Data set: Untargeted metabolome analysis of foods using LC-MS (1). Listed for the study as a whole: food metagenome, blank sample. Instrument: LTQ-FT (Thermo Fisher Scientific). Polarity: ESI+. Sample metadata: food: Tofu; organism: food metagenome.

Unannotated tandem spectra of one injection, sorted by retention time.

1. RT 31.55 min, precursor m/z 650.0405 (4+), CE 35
503.982,141; 587.422,147; 755.050,204; 812.785,103;
828.495,620; 868.452,84; 877.127,252; 941.760,328;
1915.682,1000; 1936.087,444; 1942.422,167; 1966.540,150;
1976.026,135; 1978.947,582; 1982.538,191; 1988.460,133;
1992.347,215; 1998.852,126

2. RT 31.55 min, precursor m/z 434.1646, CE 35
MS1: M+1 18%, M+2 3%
128.038,1000; 128.917,182; 285.104,91; 302.197,496;
389.403,65; 390.253,66; 401.495,95; 402.969,64;
413.024,130; 416.168,65; 417.211,562; 418.163,355;
426.116,45

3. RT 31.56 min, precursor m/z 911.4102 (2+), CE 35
327.701,70; 598.914,48; 717.934,75; 721.602,65;
735.462,41; 781.903,118; 829.777,62; 838.574,265;
972.745,42; 1037.795,52; 1087.646,109; 1175.615,42;
1434.848,65; 1562.430,55; 1749.974,46; 1778.980,1000;
1797.163,46; 1810.168,45

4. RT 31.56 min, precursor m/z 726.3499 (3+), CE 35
709.315,40; 902.467,68; 966.696,52; 1023.333,173;
1933.066,1000; 1941.491,43; 1947.211,108; 1955.774,171;
1959.347,52; 1968.520,77; 1982.468,421; 1989.848,42;
1990.654,65; 1992.496,292

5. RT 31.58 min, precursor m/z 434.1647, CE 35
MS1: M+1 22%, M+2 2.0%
127.947,447; 129.098,286; 283.182,217; 285.240,58;
301.989,853; 306.175,420; 349.076,89; 360.109,174;
391.230,135; 396.110,135; 399.037,691; 407.308,85;
410.087,256; 417.136,236; 418.354,1000; 423.287,180;
424.272,134

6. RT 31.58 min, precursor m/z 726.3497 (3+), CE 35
673.635,73; 682.695,56; 838.738,84; 902.706,181;
903.741,50; 1023.362,247; 1024.104,91; 1757.429,64;
1912.964,59; 1937.086,55; 1943.427,61; 1950.208,78;
1956.058,134; 1965.365,1000; 1969.249,128; 1978.352,194;
1982.603,199; 1992.246,273

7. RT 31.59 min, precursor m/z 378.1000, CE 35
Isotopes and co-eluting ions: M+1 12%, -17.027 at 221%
198.975,155; 342.096,93; 360.935,1000; 361.833,66;
369.939,66

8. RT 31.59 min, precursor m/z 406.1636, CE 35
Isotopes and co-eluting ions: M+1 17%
259.108,1000; 277.163,209; 388.408,50

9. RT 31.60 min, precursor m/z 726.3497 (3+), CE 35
1874.780,224; 1877.877,521; 1880.806,69; 1928.637,131;
1929.536,108; 1931.161,416; 1941.244,284; 1942.406,164;
1947.578,148; 1957.054,128; 1957.799,89; 1959.147,67;
1963.145,1000; 1973.650,120; 1975.682,682; 1981.387,81;
1988.018,196; 1999.820,698

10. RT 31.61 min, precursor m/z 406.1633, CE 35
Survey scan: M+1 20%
259.185,1000; 277.089,63; 388.295,61

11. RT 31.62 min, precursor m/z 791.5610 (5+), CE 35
759.853,217; 1827.568,483; 1899.454,308; 1915.338,687;
1927.128,279; 1952.515,1000; 1955.870,442; 1959.537,312;
1960.684,285; 1967.052,203; 1967.802,303; 1977.930,296;
1979.010,620; 1982.492,198; 1987.150,282; 1988.225,447;
1989.271,459; 1996.019,607

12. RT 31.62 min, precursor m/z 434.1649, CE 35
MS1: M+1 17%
128.034,1000; 129.059,98; 199.135,52; 273.027,84;
285.080,158; 302.101,567; 302.917,58; 320.320,93;
389.096,58; 404.289,55; 407.878,174; 414.468,53;
416.440,290; 418.093,905; 419.872,84; 423.865,91;
425.690,130; 426.759,60
